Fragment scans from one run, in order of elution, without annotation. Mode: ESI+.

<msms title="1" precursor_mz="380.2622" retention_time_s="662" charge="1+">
<mz>121.0303 139.0207 167.0661 183.0641 209.0850 210.0943 279.2450 280.2250 297.1869</mz>
<height>5 15 69 5 6 74 77 100 5</height>
</msms>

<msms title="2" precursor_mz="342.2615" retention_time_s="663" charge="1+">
<mz>157.0873 163.1296 181.1428 283.2370</mz>
<height>4 27 33 100</height>
</msms>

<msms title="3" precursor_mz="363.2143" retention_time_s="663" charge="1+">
<mz>121.1213 223.1960 225.2240 239.2109 241.2286 249.2449 251.2144 263.2346 267.2664 269.2661 279.3287 281.2575 285.2611 291.2840 297.3239 299.2903 309.2982 315.3012 327.3314 345.3186 363.2091</mz>
<height>11 6 5 4 7 8 9 5 28 16 8 16 5 17 23 7 59 6 100 55 6</height>
</msms>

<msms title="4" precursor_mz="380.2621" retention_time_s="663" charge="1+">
<mz>121.0164 138.9960 167.0340 181.0538 182.9612 209.0942 210.0501 279.2038 280.2087</mz>
<height>5 14 59 7 4 15 100 64 87</height>
</msms>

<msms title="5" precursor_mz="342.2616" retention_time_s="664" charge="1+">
<mz>163.1562 181.1543 283.2347</mz>
<height>25 33 100</height>
</msms>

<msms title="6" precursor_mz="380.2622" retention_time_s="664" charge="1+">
<mz>139.0281 153.0528 167.0364 181.0871 209.0857 210.0833 279.2383 280.2401</mz>
<height>10 5 32 10 19 100 31 42</height>
</msms>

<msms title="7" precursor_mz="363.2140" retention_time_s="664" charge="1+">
<mz>121.1339 223.2025 225.2447 239.2377 241.2739 249.3013 251.2588 263.2825 267.2953 269.2968 279.2781 285.2995 291.3182 297.3055 299.3227 309.3569 315.3706 327.3748 345.3427</mz>
<height>10 5 5 4 10 8 8 5 29 16 9 5 17 21 6 64 8 100 59</height>
</msms>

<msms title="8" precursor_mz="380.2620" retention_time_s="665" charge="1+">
<mz>138.9973 152.9854 167.0300 181.0230 209.0706 210.0343 279.1907 280.1730</mz>
<height>7 5 21 11 21 100 16 25</height>
</msms>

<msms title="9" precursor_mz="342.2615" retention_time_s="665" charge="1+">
<mz>163.1431 181.1483 283.2565</mz>
<height>20 28 100</height>
</msms>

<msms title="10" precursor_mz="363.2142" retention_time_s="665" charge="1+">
<mz>121.1315 147.1620 209.1837 223.2111 225.1982 241.2197 249.2767 251.2309 267.2644 269.3033 279.2592 281.2986 285.2483 291.2777 297.3136 299.3142 309.2945 315.3096 327.3140 327.9394 335.2956 345.3351</mz>
<height>12 4 5 7 5 9 8 8 30 15 8 18 5 19 21 5 63 8 100 5 5 62</height>
</msms>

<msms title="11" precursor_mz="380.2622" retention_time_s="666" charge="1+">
<mz>138.9958 153.0207 167.0103 181.0536 209.1120 210.0687 279.2047 280.2085</mz>
<height>6 5 17 10 24 100 13 19</height>
</msms>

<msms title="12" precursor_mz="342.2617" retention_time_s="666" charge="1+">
<mz>163.1357 181.1301 283.2263</mz>
<height>19 25 100</height>
</msms>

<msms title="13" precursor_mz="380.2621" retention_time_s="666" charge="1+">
<mz>139.0051 153.0231 167.0194 181.0309 209.1004 210.0475 279.1588 280.2130</mz>
<height>6 5 13 11 22 100 9 13</height>
</msms>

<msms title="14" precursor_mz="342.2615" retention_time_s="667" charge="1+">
<mz>163.1553 181.1388 283.2635 310.2613</mz>
<height>13 24 100 5</height>
</msms>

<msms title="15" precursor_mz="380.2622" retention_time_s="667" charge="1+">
<mz>138.9771 152.9899 167.0241 181.0374 209.0486 210.0368 279.2002 280.1646</mz>
<height>6 5 11 11 22 100 7 10</height>
</msms>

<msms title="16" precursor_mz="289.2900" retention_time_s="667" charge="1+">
<mz>88.1321 106.1252 107.1214 270.3994 271.3806</mz>
<height>25 100 8 25 8</height>
</msms>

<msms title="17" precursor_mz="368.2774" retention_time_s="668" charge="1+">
<mz>119.1157 133.1419 144.1160 147.1768 157.0915 161.1721 163.1790 165.1531 189.1737 207.1776 309.3097</mz>
<height>8 18 5 13 10 8 7 5 100 40 15</height>
</msms>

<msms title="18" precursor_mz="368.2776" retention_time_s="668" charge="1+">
<mz>121.1206 133.1386 137.1260 144.1108 147.1499 157.1093 161.1607 163.1773 165.1438 189.1551 207.1839 309.3310</mz>
<height>4 15 4 5 12 10 6 7 4 100 39 16</height>
</msms>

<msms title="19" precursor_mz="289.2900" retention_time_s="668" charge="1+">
<mz>107.1217</mz>
<height>100</height>
</msms>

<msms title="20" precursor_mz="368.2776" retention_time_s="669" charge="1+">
<mz>109.1315 119.0890 121.1218 123.1356 133.1432 144.1115 147.1243 157.0563 161.1412 163.1471 189.1670 207.1832 309.3046</mz>
<height>5 6 5 10 15 5 12 10 7 7 100 45 17</height>
</msms>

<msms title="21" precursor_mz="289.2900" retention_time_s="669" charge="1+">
<mz>106.1217 107.1067 271.3374</mz>
<height>100 9 33</height>
</msms>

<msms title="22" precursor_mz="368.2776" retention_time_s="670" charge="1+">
<mz>119.1265 123.1501 133.1241 144.1450 147.1861 157.0693 161.1519 163.1781 165.1646 189.1626 207.1480 309.3055</mz>
<height>8 9 16 6 13 9 7 7 5 100 39 18</height>
</msms>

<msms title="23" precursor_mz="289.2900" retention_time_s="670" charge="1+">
<mz>70.0630 160.2023 182.0705 188.1762 189.1436 195.1877 209.0533 210.1217 225.2104 229.1607 253.2533 257.2443 259.1998 261.2189 267.0113 272.2091 274.1520 275.1323</mz>
<height>12 29 14 15 15 12 27 23 24 80 42 100 58 44 43 82 13 23</height>
</msms>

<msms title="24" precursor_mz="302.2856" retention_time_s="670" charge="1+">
<mz>104.1314 131.1326 132.1197 150.1194 155.1380 158.1544 173.1684 183.1860 201.1744 202.1615 207.1783 228.2245 246.3019 285.2529</mz>
<height>14 7 45 4 5 5 12 20 100 36 4 10 18 90</height>
</msms>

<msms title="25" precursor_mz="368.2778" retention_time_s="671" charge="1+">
<mz>109.1388 119.1399 123.1489 133.1360 144.1910 147.1618 157.0513 161.1514 163.1982 165.1570 189.1652 207.1721 309.2962</mz>
<height>6 6 12 15 5 12 10 7 8 6 100 43 18</height>
</msms>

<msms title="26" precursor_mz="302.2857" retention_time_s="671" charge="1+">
<mz>104.1371 131.1654 132.1273 173.1605 183.1917 201.1880 202.1787 207.1899 228.2449 285.2439</mz>
<height>13 5 38 12 21 100 34 4 8 87</height>
</msms>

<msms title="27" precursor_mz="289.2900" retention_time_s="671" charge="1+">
<mz>88.1056 106.1322 270.3399 271.3216</mz>
<height>12 27 100 25</height>
</msms>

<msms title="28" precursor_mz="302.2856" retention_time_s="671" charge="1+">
<mz>131.1347 132.1494 141.1572 155.1764 173.1706 183.1756 201.1516 202.1695 220.2211 228.2692 246.2966 285.2756</mz>
<height>5 38 4 5 12 20 100 37 4 9 17 69</height>
</msms>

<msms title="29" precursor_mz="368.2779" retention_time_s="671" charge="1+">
<mz>109.1418 119.1403 123.1635 133.1395 144.1146 147.1507 157.0702 161.1201 163.1697 165.1964 189.1671 207.1870 309.3038</mz>
<height>6 7 11 17 4 11 10 6 7 7 100 38 21</height>
</msms>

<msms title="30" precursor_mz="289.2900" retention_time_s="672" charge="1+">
<mz>108.8833 125.0305 174.0975 177.1699 188.2278 213.2389 217.0463 241.7371 257.2323 263.0793 273.1721</mz>
<height>20 21 14 22 70 32 30 21 100 14 14</height>
</msms>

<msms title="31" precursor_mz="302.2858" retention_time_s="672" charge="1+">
<mz>103.1192 104.1121 131.1474 132.1039 158.1925 173.1559 183.1918 201.1840 202.1726 228.2560 246.3059 285.2604</mz>
<height>4 15 8 44 5 12 21 100 40 8 16 42</height>
</msms>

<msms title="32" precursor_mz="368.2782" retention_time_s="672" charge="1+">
<mz>109.1366 119.0841 123.1582 133.1163 137.1162 144.1049 147.1499 151.0884 157.0542 161.1401 165.1557 189.1450 207.1619 309.3265</mz>
<height>5 8 12 17 5 5 10 4 10 7 7 100 42 22</height>
</msms>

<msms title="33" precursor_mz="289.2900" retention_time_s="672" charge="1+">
<mz>107.1329 118.1275 119.1330 136.1425 159.2023 174.1865 189.2248 201.1815 202.1932 227.2887 229.2827 233.2359 242.2880 257.1799 271.9748</mz>
<height>100 24 20 6 4 6 24 17 56 27 9 7 6 19 70</height>
</msms>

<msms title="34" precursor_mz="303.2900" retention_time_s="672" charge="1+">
<mz>133.1737 150.1941 155.1956 173.2038 176.2076 183.2238 201.2079 202.1844 203.1974 220.2155 228.2794 246.2954</mz>
<height>6 6 6 13 8 23 100 53 5 5 9 17</height>
</msms>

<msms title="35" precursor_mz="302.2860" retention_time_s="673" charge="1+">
<mz>103.0883 104.1090 131.1232 132.1012 150.1179 155.1846 158.1555 173.1351 176.1211 183.1447 201.1651 202.1447 228.2330 246.2635 285.2189</mz>
<height>8 20 14 60 6 5 9 13 5 23 100 38 10 16 30</height>
</msms>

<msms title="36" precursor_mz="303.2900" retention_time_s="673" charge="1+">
<mz>90.1257 132.1430 133.1116 141.1822 150.1423 155.1411 158.1756 159.1582 173.1798 176.1621 183.1716 184.1630 201.1797 202.1650 203.1495 220.2079 228.2618 246.2872</mz>
<height>4 100 10 4 8 6 16 6 12 11 21 6 94 53 7 5 9 16</height>
</msms>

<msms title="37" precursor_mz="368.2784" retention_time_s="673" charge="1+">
<mz>109.1321 119.1579 123.1423 133.1182 144.1387 147.1259 157.0843 161.1677 165.1723 189.1567 207.1609 225.2405 309.3142 351.2928</mz>
<height>8 7 10 15 5 10 10 6 11 100 45 4 30 5</height>
</msms>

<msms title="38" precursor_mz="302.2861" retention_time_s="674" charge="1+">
<mz>103.0922 104.0903 115.0925 131.1225 132.0887 155.1153 158.1421 173.1222 176.1638 183.1597 201.1687 202.1595 220.1963 246.2564 285.1726</mz>
<height>11 27 4 21 86 4 11 13 8 22 100 45 5 18 20</height>
</msms>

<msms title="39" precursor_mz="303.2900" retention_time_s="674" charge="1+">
<mz>90.1121 104.1237 131.1589 132.1212 133.1113 150.1214 158.1562 159.1574 173.1717 176.1406 183.1719 184.1553 201.1454 202.1526 203.1485 228.2771 246.2683</mz>
<height>4 36 27 100 12 8 16 6 10 12 16 6 74 50 7 7 14</height>
</msms>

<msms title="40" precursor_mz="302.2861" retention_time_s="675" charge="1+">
<mz>90.1063 103.0934 104.0813 131.0836 132.0804 141.1289 150.0835 155.1128 158.1125 173.1181 176.1136 183.0923 201.1325 202.1239 220.1993 228.2331 246.2460 285.2062</mz>
<height>4 15 33 27 99 4 9 5 16 14 12 22 100 47 4 10 18 13</height>
</msms>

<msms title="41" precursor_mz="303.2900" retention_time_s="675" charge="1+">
<mz>132.1499 133.1194 150.1381 158.1751 159.1949 173.1694 176.1555 183.1743 184.1796 201.1986 202.1755 203.1688 228.2314 246.2671</mz>
<height>100 11 7 17 5 9 12 14 5 63 40 5 6 11</height>
</msms>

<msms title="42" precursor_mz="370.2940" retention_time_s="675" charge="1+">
<mz>121.1558 135.1606 157.0772 191.1699 209.2226 227.2140 241.1937 255.2086 269.2697 311.2986</mz>
<height>7 9 7 35 40 7 7 8 4 100</height>
</msms>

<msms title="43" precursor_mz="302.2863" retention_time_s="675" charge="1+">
<mz>103.1145 104.1145 131.1366 132.1090 150.1083 155.1490 158.1842 173.1393 176.1604 183.1472 201.1791 202.1682 220.2112 228.2197 246.2953 285.2838</mz>
<height>12 36 25 100 8 5 18 13 12 25 96 43 5 8 16 10</height>
</msms>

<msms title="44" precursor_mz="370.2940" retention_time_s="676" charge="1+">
<mz>121.1446 135.1442 157.0863 191.1903 209.1768 227.2021 241.1810 255.2414 311.3275</mz>
<height>6 7 7 34 39 7 6 8 100</height>
</msms>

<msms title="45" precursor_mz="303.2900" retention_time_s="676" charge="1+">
<mz>103.1242 104.1083 131.1276 132.1134 133.0866 150.1398 158.1704 159.1509 173.1235 176.1506 183.1331 184.1282 201.1373 202.1433 203.1282 228.2207 246.2648</mz>
<height>13 37 27 100 11 8 16 4 9 12 13 4 58 38 6 6 9</height>
</msms>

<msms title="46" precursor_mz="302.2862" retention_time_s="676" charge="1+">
<mz>103.0835 104.0875 131.1067 132.1014 150.1075 155.1135 158.1298 159.1238 173.1433 176.1298 183.1472 201.1447 202.1363 228.2475 246.2354 285.2617</mz>
<height>13 37 24 100 9 5 17 4 12 12 20 88 42 8 17 6</height>
</msms>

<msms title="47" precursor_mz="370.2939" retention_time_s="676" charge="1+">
<mz>121.1622 135.1682 157.0996 191.2104 209.2527 227.2148 241.2062 255.2677 311.3433</mz>
<height>6 7 6 31 36 7 5 6 100</height>
</msms>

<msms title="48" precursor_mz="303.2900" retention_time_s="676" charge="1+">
<mz>104.1321 131.1558 132.1312 133.1148 150.1210 158.1675 159.1423 173.1816 176.1665 183.1837 184.1747 201.1620 202.1783 203.1669 228.2681 246.2904</mz>
<height>35 28 100 11 8 15 4 6 11 11 4 57 37 5 5 9</height>
</msms>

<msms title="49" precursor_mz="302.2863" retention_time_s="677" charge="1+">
<mz>103.1212 104.1135 131.1171 132.1281 150.1227 158.1683 173.1735 176.1704 183.1756 201.1699 202.1709 228.2454 246.2987</mz>
<height>16 36 27 100 9 17 12 14 21 84 39 8 14</height>
</msms>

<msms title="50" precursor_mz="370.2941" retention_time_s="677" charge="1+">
<mz>121.1437 135.1618 157.0758 191.1807 209.1889 227.1854 241.2036 255.2114 311.3224</mz>
<height>5 7 5 32 36 6 6 7 100</height>
</msms>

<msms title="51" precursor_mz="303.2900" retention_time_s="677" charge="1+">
<mz>132.1423 133.1008 150.1443 158.1643 159.1501 173.1748 176.1502 183.1420 201.1701 202.1470 203.1319 228.2608 246.2796</mz>
<height>100 10 8 18 4 7 13 14 54 35 4 6 9</height>
</msms>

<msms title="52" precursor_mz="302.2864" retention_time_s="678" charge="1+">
<mz>103.1378 104.1153 131.1313 132.1135 150.1206 158.1690 173.1161 176.1879 183.1696 201.1965 202.1827 228.2594 246.2697</mz>
<height>15 33 28 100 8 16 8 14 17 75 33 7 13</height>
</msms>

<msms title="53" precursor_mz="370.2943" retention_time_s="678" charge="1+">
<mz>121.1363 135.1229 157.0547 191.1718 209.2047 227.1869 241.2139 255.2195 311.2919</mz>
<height>5 7 6 30 34 6 6 6 100</height>
</msms>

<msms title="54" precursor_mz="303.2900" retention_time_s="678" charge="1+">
<mz>131.1722 132.1674 133.1376 150.1474 158.2001 159.1839 173.2064 176.1790 183.1926 184.1856 201.1716 202.1808 203.1722 228.2687 246.2983</mz>
<height>26 100 12 8 16 5 6 11 9 5 46 33 6 4 8</height>
</msms>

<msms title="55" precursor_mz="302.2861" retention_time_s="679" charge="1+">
<mz>103.1217 104.1142 131.1557 132.1320 150.0789 158.1936 173.1802 176.1823 183.1730 201.1863 202.1696 228.2671</mz>
<height>14 33 27 100 9 16 10 13 15 68 34 5</height>
</msms>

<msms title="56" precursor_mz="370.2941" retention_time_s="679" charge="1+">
<mz>121.1289 135.1290 157.0692 191.1573 209.1429 227.1741 241.1786 255.1861 311.3115</mz>
<height>5 6 6 33 36 6 5 7 100</height>
</msms>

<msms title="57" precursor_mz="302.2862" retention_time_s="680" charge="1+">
<mz>103.0936 104.0913 131.1470 132.0966 150.0979 155.1605 158.1461 173.1233 176.1537 183.1368 201.1490 202.1674 214.2747 228.2266 246.2806</mz>
<height>14 32 27 100 10 5 16 14 13 17 80 39 6 8 15</height>
</msms>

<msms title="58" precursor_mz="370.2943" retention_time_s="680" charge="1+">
<mz>121.0874 135.1243 157.0534 191.1361 209.1980 227.1345 241.1975 255.1901 311.3006</mz>
<height>5 6 5 25 33 5 5 5 100</height>
</msms>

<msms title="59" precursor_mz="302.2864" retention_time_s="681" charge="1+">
<mz>90.0795 103.0935 104.1022 131.1382 132.0895 141.1184 150.0997 158.1620 173.1341 176.1640 183.1410 201.1634 202.1557 214.2147 220.1917 228.2379 246.2892 258.2271 284.3004 285.2606</mz>
<height>4 14 35 25 97 5 8 15 14 12 19 100 48 8 6 8 19 4 9 4</height>
</msms>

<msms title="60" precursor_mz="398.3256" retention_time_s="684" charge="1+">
<mz>135.1225 139.1040 149.1381 153.1460 157.0676 163.1704 167.1449 181.1656 219.2444 227.1371 237.2792 241.1939 255.2003 269.2381 283.2635 297.2926 339.3474 366.3459 380.3806</mz>
<height>7 4 9 5 12 8 6 5 36 7 50 13 25 23 23 8 100 4 8</height>
</msms>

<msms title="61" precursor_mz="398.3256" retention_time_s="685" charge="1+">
<mz>135.1353 149.1427 153.1286 157.0707 163.1484 167.1589 181.1497 219.2336 227.1708 237.2425 241.1932 255.2156 269.2187 283.2289 297.2620 339.3181 380.4210</mz>
<height>6 8 4 9 6 5 6 31 6 42 11 19 24 19 7 100 8</height>
</msms>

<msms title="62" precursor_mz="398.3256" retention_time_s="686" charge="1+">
<mz>149.1749 157.1376 167.1972 181.1803 227.1858 241.2010 255.2999 269.2928 283.2975 297.3580 339.3942</mz>
<height>7 8 5 4 6 12 21 20 17 7 100</height>
</msms>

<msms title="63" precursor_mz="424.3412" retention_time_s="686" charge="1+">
<mz>133.1169 144.1320 147.1205 149.1472 157.0661 161.1504 163.1274 165.1615 175.1272 179.1683 189.1403 193.1472 207.1382 241.1683 245.2832 255.1934 263.3025 269.2375 281.2118 283.2732 295.2761 365.3655</mz>
<height>21 13 27 18 19 32 17 21 34 25 31 18 15 12 100 21 65 21 14 19 14 22</height>
</msms>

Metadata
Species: Homo sapiens
MS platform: LTQ Orbitrap Velos (Thermo Scientific)
Run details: material: maternal plasma
Study: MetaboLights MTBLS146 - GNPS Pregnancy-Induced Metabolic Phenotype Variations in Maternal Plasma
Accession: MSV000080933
